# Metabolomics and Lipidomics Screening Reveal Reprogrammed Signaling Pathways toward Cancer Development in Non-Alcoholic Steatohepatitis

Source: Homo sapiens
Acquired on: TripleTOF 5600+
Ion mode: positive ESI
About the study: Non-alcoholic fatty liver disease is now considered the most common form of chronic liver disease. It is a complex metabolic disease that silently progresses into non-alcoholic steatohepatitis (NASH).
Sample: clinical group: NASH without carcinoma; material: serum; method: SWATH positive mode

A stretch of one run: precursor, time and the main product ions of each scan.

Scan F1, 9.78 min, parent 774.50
751.9486 51
752.4549 45
759.3815 69
759.8831 37
760.4643 100
760.9647 89
761.4681 38
770.9287 68
771.4335 60
771.9312 37

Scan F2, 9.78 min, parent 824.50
803.4072 100
803.9072 49
804.4882 85
804.9923 62
805.4786 49
807.4505 32
814.9564 71
815.4551 62
815.9545 37
816.4749 45

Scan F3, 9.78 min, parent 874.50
852.5142 77
857.3341 73
857.5273 65
860.3218 84
863.1536 67
866.5361 75
868.5164 100
869.5123 68
871.3048 56
872.5369 62

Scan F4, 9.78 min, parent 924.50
904.3425 68
904.5576 66
904.7853 62
905.5555 57
907.5515 58
910.3150 75
911.5421 70
912.5413 100
915.7833 60
916.5615 88

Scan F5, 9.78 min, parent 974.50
949.8289 45
956.5734 78
957.5751 48
960.5825 100
960.8497 41
961.5978 44
964.3518 46
964.5968 62
965.5551 49
967.8370 48

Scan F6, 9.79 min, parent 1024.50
1001.6112 34
1002.6029 30
1004.6192 50
1005.5917 40
1005.9942 70
1006.4869 100
1006.9918 35
1020.6351 36
1021.5258 99
1022.5340 56

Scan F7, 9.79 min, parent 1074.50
1053.4170 30
1054.3966 19
1054.6252 20
1055.4178 17
1065.5447 100
1066.5496 65
1067.5620 21
1068.5500 24
1069.5767 68
1070.5824 51

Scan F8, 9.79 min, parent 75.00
51.0227 5
53.0029 9
53.0381 7
56.0485 9
59.0519 100
60.0744 10
61.0286 14
69.0439 22
70.0634 5
72.0798 6

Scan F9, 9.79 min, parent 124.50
58.0657 79
59.0731 18
65.0385 15
70.0659 13
77.0367 12
91.0539 21
118.0641 17
118.0869 100
119.0897 14
121.0316 14

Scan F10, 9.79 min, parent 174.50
91.0526 63
107.0512 49
130.0780 51
135.0423 76
135.1064 48
149.0215 83
157.0907 48
162.1084 100
163.1288 82
170.0963 50

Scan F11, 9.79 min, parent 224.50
73.0658 50
141.0041 21
149.0254 100
159.0665 23
165.0556 26
205.1603 81
207.1618 31
217.1116 35
219.1732 22
222.1161 27

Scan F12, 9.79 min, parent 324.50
89.0589 50
112.8952 69
133.0874 56
255.1163 51
256.1024 46
301.1420 100
302.1092 60
302.1570 66
315.0879 49
317.1201 99

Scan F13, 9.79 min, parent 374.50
133.0818 42
149.0219 100
201.1103 35
351.1482 51
355.0705 50
356.0861 35
359.1518 29
365.1551 72
371.0982 38
371.2275 33

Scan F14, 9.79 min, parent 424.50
89.0569 60
133.0855 100
185.1154 49
207.0325 55
221.0856 63
295.1049 94
405.2388 49
413.2528 59
415.2473 94
421.2336 81

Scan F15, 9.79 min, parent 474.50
89.0602 57
133.0873 100
177.1137 47
239.1500 23
283.1792 24
371.2309 25
415.2528 21
445.1200 20
459.2839 29
472.2869 24

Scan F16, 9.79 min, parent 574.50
89.0598 49
133.0862 100
177.1125 52
331.2269 49
551.3392 49
553.3299 77
559.3274 47
560.3127 82
564.3577 69
565.2625 64

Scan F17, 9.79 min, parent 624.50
133.0856 80
177.1085 52
355.0708 76
608.3887 44
610.1844 99
611.1793 50
612.1835 45
613.3152 92
619.3845 100
620.3787 44

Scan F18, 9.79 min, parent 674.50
133.0851 40
177.1100 31
655.3714 21
657.3491 100
658.3450 35
663.8992 41
664.4005 36
671.3189 29
672.4112 55
672.9101 37

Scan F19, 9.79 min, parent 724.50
133.0865 46
177.1118 32
701.3784 42
707.9227 61
708.4249 53
715.3527 35
716.4399 100
716.9372 79
717.4339 34
718.3779 32

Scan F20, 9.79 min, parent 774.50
751.9512 58
752.4529 56
759.3814 66
759.8824 48
760.4643 100
760.9673 86
761.4646 51
770.9313 75
771.4324 61
771.9324 41

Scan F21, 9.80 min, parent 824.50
803.4113 100
803.9041 59
804.4237 58
804.4918 81
804.9908 79
805.4117 77
814.9570 94
815.4640 66
815.9638 59
817.4404 53

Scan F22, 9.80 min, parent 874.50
855.3000 77
857.3399 76
857.5410 88
860.5279 65
860.9343 80
863.7347 65
866.2880 73
868.5069 100
869.5267 100
872.5403 83

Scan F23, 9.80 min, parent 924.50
901.3558 60
904.5597 60
904.8075 67
905.3369 65
908.8088 64
909.3178 68
912.5411 100
916.5596 68
921.5421 56
921.8215 71

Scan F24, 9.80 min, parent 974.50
949.8442 42
951.5628 43
953.5637 38
956.5663 58
957.5762 39
958.5816 43
960.0889 36
960.5996 100
964.3455 39
964.8542 42

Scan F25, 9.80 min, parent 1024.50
1004.6208 42
1005.5869 44
1005.9946 48
1006.4982 67
1006.9970 38
1007.5064 36
1009.5567 28
1019.8885 30
1021.5195 100
1022.5254 68

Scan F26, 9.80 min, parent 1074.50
1051.6342 19
1053.4375 27
1054.3999 20
1065.5432 100
1066.5425 67
1067.5449 26
1068.5574 21
1069.5728 78
1070.5703 52
1071.5999 37

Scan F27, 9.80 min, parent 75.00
53.0029 7
55.0534 4
58.0661 6
59.0542 100
60.0502 18
61.0335 9
65.0372 6
69.0449 21
70.0673 4
72.0796 5

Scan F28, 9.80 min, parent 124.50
58.0650 42
59.0486 42
65.0365 16
72.0785 18
73.0628 12
91.0529 17
117.0612 16
118.0847 100
119.0888 18
121.0297 16

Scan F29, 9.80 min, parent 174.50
84.9587 45
89.0587 41
120.0778 35
135.0439 74
143.1143 36
149.0220 65
162.1115 100
163.0403 49
163.1273 62
170.0940 55

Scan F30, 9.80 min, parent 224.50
73.0641 50
93.0686 30
149.0228 97
159.0657 30
165.0555 40
205.1593 100
207.1595 36
219.1716 34
220.1802 35
222.1120 22

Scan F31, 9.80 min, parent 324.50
133.0847 46
187.0913 39
197.9246 40
201.1089 58
301.1371 100
303.1100 49
305.1531 63
307.1075 34
311.1473 44
317.1121 51

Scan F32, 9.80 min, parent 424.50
89.0580 75
133.0873 100
221.0848 78
331.1661 69
405.2375 63
411.1906 79
415.2537 79
417.2332 74
421.2233 95
422.1677 62

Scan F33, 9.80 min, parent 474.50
89.0577 68
133.0849 100
177.1108 48
239.1476 23
283.1736 26
341.0181 23
371.2312 22
415.2551 27
459.2824 30
472.2827 25

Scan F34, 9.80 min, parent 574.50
89.0591 65
133.0856 100
177.1099 48
331.2275 51
551.2616 39
553.3273 37
559.3256 47
560.3119 95
564.3517 39
565.2703 74

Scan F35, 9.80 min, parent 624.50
133.0847 59
355.0678 51
610.1863 86
611.1833 58
612.1759 43
613.3224 98
614.3199 39
619.3826 100
619.4843 35
620.3877 45

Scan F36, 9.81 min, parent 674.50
133.0846 52
177.1104 33
655.3428 35
657.3406 100
658.3437 31
663.4058 35
663.8915 35
664.3944 44
672.4065 38
672.9066 32

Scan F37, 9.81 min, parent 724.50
133.0860 43
177.1105 36
701.3754 69
707.9235 49
708.4271 41
715.3542 38
716.4377 100
716.9393 63
717.4355 48
718.3943 35

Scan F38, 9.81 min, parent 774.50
751.9471 49
752.4451 43
759.3767 43
759.8742 32
760.4589 100
760.9628 65
761.4638 39
770.9260 53
771.4282 46
771.9231 27

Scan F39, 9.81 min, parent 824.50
803.3970 100
803.9057 55
804.4060 37
804.4788 85
804.9819 68
805.4520 65
806.4470 45
814.9485 60
815.4510 49
815.9288 47

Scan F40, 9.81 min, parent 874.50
851.3062 64
852.4966 70
853.2764 69
854.5068 70
860.5226 73
863.3400 70
868.5144 100
869.5288 69
870.5115 66
870.7924 68

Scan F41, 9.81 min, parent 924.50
904.3275 69
904.5624 69
905.5402 72
909.3226 56
912.3574 57
912.5585 100
913.5511 63
916.5754 57
917.5492 74
921.3506 56

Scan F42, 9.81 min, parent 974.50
953.5944 44
956.5558 74
957.5751 69
960.3543 48
960.5978 100
960.8431 45
961.5889 61
964.3524 65
965.5814 47
967.5851 42

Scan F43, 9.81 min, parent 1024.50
1001.5922 32
1004.6205 47
1005.6093 28
1005.9907 43
1006.5111 64
1009.5951 34
1020.3911 30
1020.5991 30
1021.5142 100
1022.5136 36

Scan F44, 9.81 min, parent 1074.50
1053.4130 22
1053.6411 21
1054.4264 30
1065.5442 100
1066.5420 52
1067.5278 22
1069.5677 74
1070.5905 35
1071.5813 33
1072.6034 24

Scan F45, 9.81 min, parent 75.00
53.0019 17
53.0388 5
55.0533 6
58.0651 4
59.0499 100
60.0481 11
60.0821 6
61.0355 19
69.0450 15
73.0664 3

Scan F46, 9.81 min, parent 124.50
58.0636 62
59.0480 29
59.0717 17
65.0376 13
72.0790 13
73.0639 11
91.0555 11
114.0899 11
118.0856 100
121.0279 13

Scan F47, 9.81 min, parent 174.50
91.0520 44
93.0594 43
103.0384 48
130.0770 51
135.0440 61
135.1071 53
149.0211 100
157.0877 49
162.1138 98
163.1279 58

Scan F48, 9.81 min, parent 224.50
73.0645 88
91.0532 34
93.0691 37
129.0706 33
145.1031 31
149.0232 100
159.0675 35
165.0561 47
205.1595 80
220.1808 49

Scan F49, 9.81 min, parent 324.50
111.1134 50
201.1142 50
211.0910 49
221.1277 55
257.1105 44
301.1465 100
315.1357 44
317.1146 96
317.1961 49
319.1258 56

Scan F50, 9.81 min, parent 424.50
89.0594 64
112.8956 67
133.0859 100
221.0834 63
295.1053 61
369.1192 62
409.1872 95
414.2566 88
415.2596 57
421.2299 93

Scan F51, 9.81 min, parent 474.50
89.0589 53
133.0843 100
177.1111 61
239.1476 27
283.1714 28
327.2011 30
341.0172 30
371.2296 35
415.2531 34
459.2761 35

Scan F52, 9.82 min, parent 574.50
89.0577 55
133.0835 100
177.1100 49
295.2015 28
331.2246 30
551.3334 44
559.3223 31
560.3095 55
564.3634 33
565.2731 47

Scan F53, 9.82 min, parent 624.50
133.0846 53
177.1096 32
355.0693 64
610.1841 94
611.1795 59
612.1788 50
613.3172 100
617.4717 34
619.3812 78
620.3857 50

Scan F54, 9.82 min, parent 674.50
133.0858 41
177.1113 28
657.3503 100
658.3447 36
663.4196 32
663.8926 27
664.3961 29
671.3306 27
672.4094 48
672.9075 26

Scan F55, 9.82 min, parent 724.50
133.0851 53
177.1102 35
701.3699 100
702.3663 34
707.9210 46
715.3525 36
716.4376 66
716.9351 51
717.4348 36
718.3716 32

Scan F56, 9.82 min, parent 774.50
751.9464 60
752.4521 46
759.3761 69
759.8804 44
760.4641 100
760.9641 81
761.4648 58
770.9253 80
771.4302 62
771.9268 40

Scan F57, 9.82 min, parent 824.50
803.3956 100
803.9017 80
804.4054 69
804.4727 47
804.9868 40
805.4152 90
814.9547 40
815.4525 37
815.9351 43
817.4263 37

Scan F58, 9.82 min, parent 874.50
857.3291 66
859.5063 42
859.9317 43
860.3295 47
860.5340 52
861.3365 46
868.5201 49
869.4643 100
870.0491 61
870.2829 42

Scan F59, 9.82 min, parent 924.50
904.5580 65
905.5635 63
909.0717 60
909.3028 62
909.5635 66
912.5502 100
914.3242 61
916.5693 75
921.3525 62
922.5656 64

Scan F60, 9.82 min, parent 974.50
956.5561 57
957.5619 55
958.5754 59
958.8445 42
960.0936 42
960.5932 100
961.5990 55
964.3380 44
965.5389 51
971.3564 47

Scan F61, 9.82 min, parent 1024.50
1000.6022 35
1004.6094 51
1005.6160 29
1005.9948 54
1006.4910 84
1006.9983 55
1007.4996 27
1018.8629 27
1021.5253 100
1022.5190 26

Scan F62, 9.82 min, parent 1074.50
1053.3932 29
1053.6034 30
1054.3912 18
1054.5769 20
1059.6261 14
1065.5386 87
1066.5374 45
1067.5416 30
1069.5780 100
1070.6033 41

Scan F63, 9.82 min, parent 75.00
53.0008 8
53.0372 5
55.0525 14
58.0639 10
59.0489 100
60.0438 7
60.0788 7
61.0313 13
69.0432 13
70.0640 8

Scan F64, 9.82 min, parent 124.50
58.0656 100
59.0500 41
59.0712 34
65.0389 27
70.0650 15
77.0394 18
91.0539 19
117.0597 20
118.0863 100
121.0272 17

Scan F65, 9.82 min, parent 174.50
91.0552 40
131.0731 38
133.0666 35
135.0451 60
149.0243 100
158.0959 32
162.1122 76
163.0406 45
163.1373 51
170.0959 63

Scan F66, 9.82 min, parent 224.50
73.0655 38
145.1029 40
149.0241 100
159.0667 40
165.0565 48
173.0821 26
205.1596 71
207.1634 33
217.1087 29
220.1837 34

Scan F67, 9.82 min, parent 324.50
89.0576 45
183.0619 45
197.9240 45
199.1664 44
201.1096 77
255.1095 53
301.1408 92
302.1349 50
313.2153 80
317.1161 100

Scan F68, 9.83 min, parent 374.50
133.0850 51
149.0219 100
201.1108 55
266.9990 47
351.1604 61
352.2341 31
355.0729 88
356.0677 31
365.1587 46
371.1056 42

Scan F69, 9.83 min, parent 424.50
89.0598 66
133.0878 100
177.1142 56
221.0854 54
295.1067 54
409.1912 67
414.2595 73
415.2532 76
419.1734 53
421.1890 70

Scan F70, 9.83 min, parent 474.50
89.0599 64
133.0861 100
177.1120 46
239.1506 22
341.0200 28
371.2259 26
415.2540 23
445.1217 22
459.2758 26
472.2831 21

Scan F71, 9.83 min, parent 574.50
89.0595 52
133.0851 100
177.1115 51
331.2285 36
551.3362 43
560.3101 55
564.3544 41
565.2665 58
567.2779 41
569.2977 38

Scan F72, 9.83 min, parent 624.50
133.0862 45
355.0704 64
602.3082 33
607.2792 33
610.1868 100
611.1832 90
611.3179 44
612.1860 63
613.3212 81
619.3902 99

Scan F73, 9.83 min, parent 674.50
133.0862 41
655.3734 27
657.3428 100
658.3508 39
663.4130 49
663.8918 32
664.4006 40
671.3267 37
672.4048 53
672.9094 32

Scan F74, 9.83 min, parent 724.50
133.0838 45
177.1083 38
701.3719 93
702.3712 46
707.9198 59
708.4180 53
715.3488 55
716.4313 100
716.9369 79
717.3613 35

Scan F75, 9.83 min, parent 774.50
751.9418 55
752.4454 39
759.3743 63
759.8808 45
760.4609 100
760.9604 72
761.4623 41
770.9238 61
771.4235 57
771.9242 37

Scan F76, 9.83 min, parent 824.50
801.3842 39
803.4057 100
803.9069 85
804.4087 62
804.4857 37
804.9813 36
805.4160 31
806.4394 31
814.9577 41
815.4526 46

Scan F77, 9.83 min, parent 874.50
857.3400 72
857.5245 72
857.9684 76
860.5306 75
861.3359 72
865.5346 67
868.1337 77
868.3293 83
868.5113 100
869.5256 99

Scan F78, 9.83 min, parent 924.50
905.0640 56
905.3409 100
905.5560 53
908.3240 55
908.5727 53
909.5556 56
912.5370 60
916.5668 61
918.7999 64
921.3234 57

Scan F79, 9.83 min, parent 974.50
956.5662 72
957.5509 100
958.0828 51
960.0744 60
960.5889 82
961.5483 79
964.3510 75
965.1051 58
965.4724 49
971.3766 57

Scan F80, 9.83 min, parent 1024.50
1004.6188 52
1005.9855 62
1006.4907 47
1006.9885 63
1016.3803 34
1016.6104 35
1019.6321 33
1020.1325 36
1021.5165 100
1022.5215 51

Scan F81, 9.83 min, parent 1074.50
1047.6509 29
1054.4342 28
1054.6029 26
1055.6036 38
1065.5446 100
1066.5430 80
1067.5422 44
1069.5774 75
1070.5801 60
1072.6161 38

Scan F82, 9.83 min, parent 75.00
53.0022 15
53.0385 6
56.0500 3
58.0668 3
59.0505 100
60.0525 12
60.0811 5
61.0398 9
65.0370 3
69.0422 16

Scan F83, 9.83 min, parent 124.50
58.0656 64
59.0497 34
59.0732 20
65.0379 17
70.0660 12
72.0826 24
91.0534 12
117.0588 13
118.0879 100
121.0303 16

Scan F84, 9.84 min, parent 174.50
84.9598 31
89.0610 31
91.0523 35
105.0668 31
130.0709 47
135.0421 50
149.0228 100
162.1145 75
163.1263 43
170.0941 41

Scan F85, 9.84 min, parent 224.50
73.0647 31
93.0708 25
149.0228 100
159.0654 34
160.9906 28
173.0851 25
205.1586 87
207.1575 28
217.1085 38
220.1821 35

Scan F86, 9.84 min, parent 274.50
57.0687 2
121.0275 2
149.0230 100
150.0264 15
160.9920 3
201.0456 5
205.0863 10
253.1315 3
258.1137 2
270.2773 3

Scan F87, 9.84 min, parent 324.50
112.8951 29
133.0881 29
177.1102 32
267.1216 26
301.1409 100
305.1353 29
313.1561 33
317.1171 39
319.1244 28
321.1304 40

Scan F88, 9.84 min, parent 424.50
89.0592 55
112.8939 65
133.0864 81
207.0284 100
221.0843 95
295.1054 69
341.0262 54
415.2607 70
419.1738 50
421.1806 46

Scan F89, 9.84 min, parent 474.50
89.0583 73
133.0846 100
177.1113 40
327.2021 26
341.0158 36
415.2519 29
445.1161 38
459.2777 38
463.2553 22
472.2826 29

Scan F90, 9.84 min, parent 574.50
89.0595 70
133.0855 100
177.1121 46
331.2271 49
551.2344 32
551.3372 31
557.0170 31
560.3089 51
567.2767 51
569.2938 39

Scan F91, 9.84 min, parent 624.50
133.0859 42
204.0865 29
355.0704 62
610.1847 100
611.1840 54
612.1831 30
613.3223 65
619.3943 77
620.2507 27
620.3810 53

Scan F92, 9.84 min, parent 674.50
133.0870 40
177.1129 39
655.3696 32
657.3491 100
658.3512 39
663.4154 51
663.8950 39
664.3972 54
671.3313 39
672.4099 52

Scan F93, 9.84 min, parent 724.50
133.0853 49
698.7856 36
699.2845 32
701.3727 100
702.3777 45
707.9207 49
708.4211 43
715.3491 41
716.4363 86
716.9372 63

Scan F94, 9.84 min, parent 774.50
751.9463 64
752.4403 51
759.3780 72
759.8762 49
760.4604 100
760.9612 79
761.4588 45
762.4068 41
770.9238 77
771.4291 59

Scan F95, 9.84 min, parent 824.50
801.3860 19
803.4064 100
803.9067 71
804.4066 47
804.4836 23
804.9071 22
804.9915 20
805.4119 32
814.9501 25
815.4551 20

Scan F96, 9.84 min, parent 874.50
859.4954 100
860.3398 65
860.5243 75
860.7356 70
863.3428 77
863.5345 64
868.5273 98
869.4548 78
869.9442 65
872.5396 76

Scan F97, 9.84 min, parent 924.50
901.3253 74
903.7692 95
908.3220 100
908.5535 81
909.3267 77
909.5638 76
911.5519 82
912.5417 74
917.5657 75
922.5659 75

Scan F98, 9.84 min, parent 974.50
951.5215 58
952.5804 49
953.3584 76
956.5494 62
958.5485 57
959.1037 48
960.5972 100
961.5723 60
964.3453 75
965.8109 48

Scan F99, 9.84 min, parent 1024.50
992.1290 33
1000.5776 37
1004.6286 47
1005.9958 78
1006.5014 81
1009.8560 43
1012.6032 39
1020.1313 35
1021.5115 100
1022.5317 38

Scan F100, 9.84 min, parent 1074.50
1047.9060 17
1050.5900 23
1053.6002 18
1054.4385 18
1063.5490 17
1065.5496 100
1066.5449 44
1067.5620 26
1069.5875 66
1070.5913 46
